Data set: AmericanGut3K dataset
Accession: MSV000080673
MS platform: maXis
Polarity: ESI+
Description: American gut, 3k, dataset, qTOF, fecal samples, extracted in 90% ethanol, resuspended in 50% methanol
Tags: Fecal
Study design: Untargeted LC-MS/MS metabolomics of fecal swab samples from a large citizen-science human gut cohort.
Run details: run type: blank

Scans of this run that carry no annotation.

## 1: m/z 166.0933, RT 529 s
166.095, 100
149.066, 10
148.085, 6
125.068, 6
124.085, 71
124.033, 3
123.096, 4
84.043, 7

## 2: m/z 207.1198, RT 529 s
207.122, 88
190.099, 8
176.128, 5
169.029, 7
166.094, 22
165.112, 100
162.060, 7
149.087, 6
148.083, 28
136.046, 10
125.072, 6
124.080, 5
124.055, 6
83.060, 14

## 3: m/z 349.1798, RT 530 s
349.180, 100
307.075, 6
216.054, 11
211.168, 6
181.961, 13

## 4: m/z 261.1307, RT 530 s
261.128, 100
220.871, 6
149.132, 5

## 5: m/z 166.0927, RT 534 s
166.095, 100
150.124, 3
149.056, 2
148.109, 2
148.094, 2
125.094, 2
125.067, 4
124.085, 48
123.089, 2
108.081, 2
84.043, 2
83.057, 2

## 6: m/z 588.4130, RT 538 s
586.443, 98
586.039, 100
585.457, 63
558.012, 69
532.311, 61
397.334, 82
310.308, 96
267.182, 86
254.049, 61
186.128, 78
177.103, 69
175.136, 73
121.102, 67
99.081, 71

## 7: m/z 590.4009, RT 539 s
590.396, 100
588.885, 11
588.692, 11
588.561, 19
587.549, 36
587.351, 13
552.814, 14
467.809, 18
438.278, 11
310.311, 43
309.335, 26
101.079, 13
97.064, 10
81.032, 24

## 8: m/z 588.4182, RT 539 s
569.229, 22
559.029, 21
531.234, 20
475.193, 24
424.734, 23
299.134, 20
273.696, 29
255.248, 25
231.081, 27
175.132, 32
155.180, 24
140.061, 26
117.091, 100
96.037, 21

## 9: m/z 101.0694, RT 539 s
101.070, 100
100.834, 5
100.076, 20

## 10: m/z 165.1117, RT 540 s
165.113, 33
149.066, 7
147.109, 10
140.082, 5
125.068, 8
124.085, 100
124.066, 13
84.043, 8
83.059, 33

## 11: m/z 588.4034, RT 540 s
586.046, 100
583.211, 64
558.027, 91
553.371, 60
438.782, 60
411.767, 45
351.720, 56
311.213, 47
211.046, 62
180.996, 53
117.091, 56
101.096, 51
81.031, 47
80.948, 47

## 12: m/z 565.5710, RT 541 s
565.564, 100
563.381, 9
562.315, 9
327.335, 15
311.312, 9
310.307, 63
299.303, 11
283.281, 11
282.276, 58
281.294, 8
176.132, 6
175.130, 7
117.086, 10
108.085, 6

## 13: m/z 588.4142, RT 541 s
586.419, 50
586.049, 100
585.374, 73
558.017, 94
413.989, 52
409.264, 69
342.803, 52
305.870, 90
267.179, 75
244.169, 67
234.176, 60
160.060, 54
117.088, 92
81.031, 100

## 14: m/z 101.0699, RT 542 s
101.070, 100
98.052, 4

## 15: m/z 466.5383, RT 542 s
466.536, 100
464.515, 7
463.256, 5
462.793, 4
449.315, 6
423.325, 5
422.349, 4
394.082, 5
326.996, 4
268.294, 6
223.056, 4
164.960, 4
140.065, 6
90.974, 5

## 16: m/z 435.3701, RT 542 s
421.346, 2
377.273, 2
267.168, 13
189.072, 3
169.186, 3
168.031, 3
154.019, 2
124.088, 3
116.991, 9
100.986, 5
98.982, 100
98.951, 2
85.100, 3

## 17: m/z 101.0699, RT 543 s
101.070, 100
100.074, 12
100.039, 6

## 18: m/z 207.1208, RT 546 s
207.121, 100
189.114, 8
166.094, 18
165.110, 41
161.105, 5
150.063, 7
150.040, 6
148.084, 18
137.044, 8
133.085, 5
126.064, 9
124.085, 19
110.041, 9
85.078, 9

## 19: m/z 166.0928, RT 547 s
166.096, 100
148.083, 4
125.082, 10
124.085, 79
121.088, 2
84.063, 3
84.042, 3
83.057, 3

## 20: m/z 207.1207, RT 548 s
207.122, 87
190.099, 11
167.098, 8
166.094, 26
165.110, 100
161.047, 6
150.065, 40
148.084, 19
125.068, 7
124.083, 10

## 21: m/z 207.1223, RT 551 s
207.125, 100
166.115, 6
166.096, 13
165.113, 69
165.087, 5
164.072, 7
149.091, 6
148.088, 16
147.079, 7
147.041, 6
127.013, 12
124.085, 12

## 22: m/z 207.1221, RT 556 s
207.124, 100
168.078, 7
167.099, 7
166.099, 18
165.109, 93
163.096, 6
150.061, 15
148.086, 31
148.037, 6
147.099, 8
125.091, 9
79.022, 12

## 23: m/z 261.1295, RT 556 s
261.128, 100
244.159, 5
242.112, 6
233.110, 7
206.125, 11
187.097, 5
177.099, 7
177.076, 5

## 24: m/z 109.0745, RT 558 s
109.075, 100
92.046, 5
83.061, 5

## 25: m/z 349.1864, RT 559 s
333.268, 100
270.211, 57
267.215, 60

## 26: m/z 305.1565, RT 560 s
305.154, 100
303.141, 6
264.230, 5
251.088, 5
247.041, 6
213.238, 5
212.237, 6
190.017, 5
177.047, 7
163.087, 6
147.115, 6
107.084, 5
91.052, 20
80.946, 4

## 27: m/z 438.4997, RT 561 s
438.501, 100
436.350, 4
424.358, 5
423.363, 4
391.280, 6
380.180, 5
301.172, 5
219.936, 5
203.116, 5
168.036, 6
113.052, 4
107.082, 4
98.982, 28
83.010, 4

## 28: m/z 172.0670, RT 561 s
130.060, 100
85.036, 6

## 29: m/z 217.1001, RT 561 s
201.136, 69
148.092, 100
94.063, 67

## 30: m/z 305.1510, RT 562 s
303.234, 43
303.144, 52
286.982, 100
258.063, 57
249.113, 52
227.967, 38
207.094, 57
205.864, 74
168.033, 64
80.949, 55

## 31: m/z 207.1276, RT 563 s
189.112, 8
179.109, 6
166.097, 25
165.111, 100
161.076, 7
150.066, 18
149.084, 12
148.085, 44
125.090, 5
124.085, 25
124.049, 6
122.083, 6

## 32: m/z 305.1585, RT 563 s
305.155, 100
303.147, 10
238.106, 6
213.230, 5
212.240, 19
169.031, 7
151.009, 7
91.055, 16

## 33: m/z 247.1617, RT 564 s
247.158, 22
232.109, 8
230.143, 9
206.135, 13
189.121, 6
187.049, 6
165.110, 13
152.133, 5
148.085, 10
136.113, 8
125.088, 6
124.085, 100
124.063, 7
107.057, 6

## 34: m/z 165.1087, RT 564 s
165.111, 59
150.077, 3
148.089, 3
125.998, 2
125.079, 11
124.085, 100
124.036, 2
84.042, 7
83.059, 7

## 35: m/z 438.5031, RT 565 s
438.503, 100
425.244, 6
391.211, 6
239.133, 5
227.200, 6
223.947, 5
212.039, 5
211.039, 11
190.903, 8
145.091, 5
135.007, 6
133.083, 8
98.983, 45
85.101, 5

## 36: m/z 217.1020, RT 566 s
217.103, 100
188.118, 5
178.104, 6

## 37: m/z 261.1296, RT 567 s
261.128, 100
203.092, 5
176.081, 4
147.064, 4
107.965, 8

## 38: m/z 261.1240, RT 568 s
173.068, 88
163.084, 71
161.129, 50
124.085, 100
87.044, 94

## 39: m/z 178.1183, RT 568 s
178.121, 100
151.096, 5
150.103, 8
149.051, 6
137.067, 8
136.086, 5
119.044, 15
111.091, 6

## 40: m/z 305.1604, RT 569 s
305.157, 100
303.112, 4
256.317, 4
248.172, 3
212.215, 3
191.014, 4
190.021, 9
168.033, 10
151.015, 9
138.905, 3
101.074, 4
87.974, 3
81.042, 3
80.946, 8

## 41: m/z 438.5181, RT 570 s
419.122, 16
383.268, 14
379.186, 13
298.204, 14
268.849, 20
242.993, 14
232.067, 14
211.046, 29
203.123, 13
186.221, 14
169.033, 13
147.012, 20
98.982, 100
87.041, 14

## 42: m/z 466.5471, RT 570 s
464.535, 58
438.258, 55
407.200, 58
381.090, 58
346.241, 81
298.135, 81
270.132, 71
231.096, 77
222.097, 71
211.125, 100
205.113, 100
190.016, 81
149.130, 81
146.068, 52

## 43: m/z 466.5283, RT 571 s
464.436, 58
422.138, 98
416.943, 62
356.134, 60
335.077, 73
318.989, 90
297.139, 80
282.816, 58
270.312, 100
163.107, 68
150.133, 52
104.006, 52
93.056, 73
90.975, 52

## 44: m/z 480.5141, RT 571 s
480.521, 100
478.542, 5
465.230, 5
398.030, 4
337.039, 4
318.987, 5
311.192, 5
257.269, 7
243.136, 6
151.008, 6
107.965, 5
105.068, 6
98.975, 4
89.057, 6

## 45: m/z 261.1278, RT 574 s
261.128, 100
219.093, 6
199.166, 4
193.870, 5
190.995, 4
175.019, 4
138.103, 6
104.010, 6

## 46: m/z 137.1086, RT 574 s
137.105, 100
110.068, 7
93.066, 9
81.068, 10
80.947, 9

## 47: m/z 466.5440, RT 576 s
450.475, 49
437.226, 57
429.372, 47
423.243, 53
410.175, 86
344.291, 53
256.097, 55
233.022, 51
230.989, 49
227.954, 49
225.132, 45
182.086, 47
163.004, 47
82.946, 100

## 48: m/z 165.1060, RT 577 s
165.110, 55
150.059, 3
149.083, 3
149.065, 3
148.085, 12
148.016, 3
125.109, 5
125.093, 4
125.068, 10
124.085, 100
113.892, 4
109.071, 3
96.082, 3
83.058, 7

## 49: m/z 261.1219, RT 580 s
214.117, 28
209.911, 32
191.053, 21
90.975, 100

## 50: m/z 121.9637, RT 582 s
121.963, 100
95.060, 66

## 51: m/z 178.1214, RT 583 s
178.121, 100
161.081, 5
120.078, 9
119.048, 17
98.095, 5
91.051, 20
85.033, 9

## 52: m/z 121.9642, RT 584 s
122.095, 100
122.069, 60
121.964, 47
121.073, 24

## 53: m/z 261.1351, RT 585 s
261.131, 100
246.045, 5
239.093, 6
203.023, 4
188.068, 3
147.072, 3
139.116, 3
126.030, 5
124.081, 4

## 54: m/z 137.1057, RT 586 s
137.105, 100
123.077, 7
110.072, 7
96.073, 6

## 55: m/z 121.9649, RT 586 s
122.225, 20
122.092, 20
122.070, 56
121.965, 100

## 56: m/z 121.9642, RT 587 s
121.966, 100
95.058, 27
94.063, 40

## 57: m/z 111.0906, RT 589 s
111.090, 100
97.006, 7

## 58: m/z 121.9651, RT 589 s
121.966, 100
108.937, 34

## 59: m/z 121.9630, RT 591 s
121.963, 100
107.057, 22

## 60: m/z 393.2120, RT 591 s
391.211, 74
375.239, 25
355.971, 29
352.953, 34
337.232, 26
294.048, 38
226.950, 58
176.970, 35
173.075, 43
170.030, 46
168.047, 69
158.963, 100
90.978, 46

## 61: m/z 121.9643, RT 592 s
121.965, 100
95.063, 11
81.074, 18

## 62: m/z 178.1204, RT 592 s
178.119, 100
161.110, 5
160.092, 10
150.061, 8
149.092, 8
137.080, 7
136.046, 10
123.079, 9

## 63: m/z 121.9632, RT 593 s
121.964, 100
107.060, 10
94.067, 11

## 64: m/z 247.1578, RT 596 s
206.137, 12
205.077, 4
203.097, 5
190.020, 4
187.087, 4
186.092, 6
165.114, 12
148.085, 17
125.089, 9
125.072, 3
124.086, 100
104.005, 5
97.074, 4

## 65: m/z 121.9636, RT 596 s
121.964, 100
82.062, 17

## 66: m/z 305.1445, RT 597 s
303.310, 33
303.139, 100
257.985, 35
215.007, 45
190.026, 65
147.010, 96
91.053, 45
87.975, 49
82.943, 53
80.946, 49

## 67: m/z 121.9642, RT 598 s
121.964, 100
107.074, 19
105.070, 21
82.063, 38

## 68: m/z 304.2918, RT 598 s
302.296, 50
302.271, 30
287.082, 36
258.010, 53
234.078, 29
212.241, 34
190.013, 26
168.040, 50
168.012, 25
167.036, 28
136.982, 50
122.003, 34
104.005, 41
91.051, 100

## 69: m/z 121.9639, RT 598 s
122.094, 48
122.066, 27
121.964, 100
121.074, 23

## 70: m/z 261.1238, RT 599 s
259.115, 100
219.050, 78
207.122, 47
192.014, 58
124.074, 75
121.097, 92
90.974, 92

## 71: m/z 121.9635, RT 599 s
121.964, 100
83.061, 28
82.063, 20

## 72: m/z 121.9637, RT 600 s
121.964, 100
107.063, 9
96.061, 10

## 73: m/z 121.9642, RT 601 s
122.229, 11
122.095, 41
122.068, 44
121.965, 100
121.462, 8

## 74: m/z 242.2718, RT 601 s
240.227, 29
208.076, 22
201.111, 21
199.228, 32
190.063, 20
186.077, 34
173.108, 19
128.952, 20
99.113, 27
85.100, 100

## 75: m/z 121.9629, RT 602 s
121.964, 100
82.063, 11
77.037, 16

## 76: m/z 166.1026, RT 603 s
150.069, 3
149.081, 6
148.084, 9
125.084, 5
125.067, 9
124.085, 100
123.108, 5
123.083, 4
121.076, 3
106.063, 5
84.043, 9
83.057, 3
80.944, 4

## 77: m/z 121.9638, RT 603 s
121.964, 100
95.054, 41

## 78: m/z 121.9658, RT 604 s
122.094, 64
122.058, 16
121.966, 100

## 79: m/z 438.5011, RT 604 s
438.502, 100
436.966, 5
436.207, 5
394.986, 5
379.204, 5
377.203, 5
371.162, 5
369.205, 6
268.993, 5
261.170, 5
190.010, 6
168.033, 5
104.989, 6
80.946, 5

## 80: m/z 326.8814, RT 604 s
325.333, 11
325.167, 7
258.014, 8
239.129, 7
232.914, 12
207.122, 7
199.001, 8
190.900, 10
190.019, 7
158.961, 29
157.102, 10
147.018, 10
137.132, 9
90.975, 100

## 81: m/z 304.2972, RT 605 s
304.301, 100
264.144, 12
257.989, 16
235.080, 12
220.916, 21
218.967, 14
212.232, 15
190.019, 35
168.034, 47
151.011, 17
113.112, 18
102.087, 12
91.052, 23
87.982, 12

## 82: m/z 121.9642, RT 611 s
121.965, 100
107.059, 17

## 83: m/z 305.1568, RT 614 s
305.155, 100
303.140, 15
258.008, 10
245.103, 4
227.158, 5
214.996, 4
213.245, 5
212.234, 33
190.018, 4
174.077, 5
168.034, 9
156.932, 6
140.067, 5
91.055, 4

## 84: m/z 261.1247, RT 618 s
217.106, 72
215.087, 90
202.090, 83
125.080, 100
87.973, 72

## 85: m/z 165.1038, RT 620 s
149.083, 7
148.092, 5
125.082, 5
125.067, 7
124.085, 100
123.090, 13
120.078, 4
109.072, 4
83.057, 4

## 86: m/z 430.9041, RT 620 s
429.316, 34
429.273, 9
428.305, 20
301.106, 9
283.170, 11
245.112, 10
226.949, 100
216.930, 9
168.039, 10
162.054, 10
158.965, 12
135.077, 11
98.981, 11
90.976, 15

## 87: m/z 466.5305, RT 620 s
466.537, 100
404.998, 5
340.958, 4
327.883, 4
301.012, 4
255.189, 4
254.058, 4
242.290, 3
230.981, 3
214.246, 4
168.036, 4
163.001, 5
162.900, 4
147.018, 4

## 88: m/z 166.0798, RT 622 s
149.066, 2
134.962, 2
126.122, 4
125.097, 3
125.076, 9
124.085, 100
123.091, 3
108.055, 4
107.057, 2

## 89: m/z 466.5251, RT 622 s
465.006, 53
460.401, 45
423.983, 45
421.359, 45
321.120, 62
285.105, 45
273.242, 49
239.148, 100
233.018, 83
231.063, 57
115.111, 53
90.973, 51
89.058, 47
81.069, 45

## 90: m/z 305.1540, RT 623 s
305.157, 100
303.177, 7
303.144, 16
258.000, 7
245.081, 6
212.235, 10
191.009, 7
190.021, 18
170.032, 6
168.037, 15
155.961, 5
138.979, 6
104.004, 9
91.052, 16

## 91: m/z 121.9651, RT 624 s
122.094, 18
122.070, 31
121.963, 100
121.014, 8
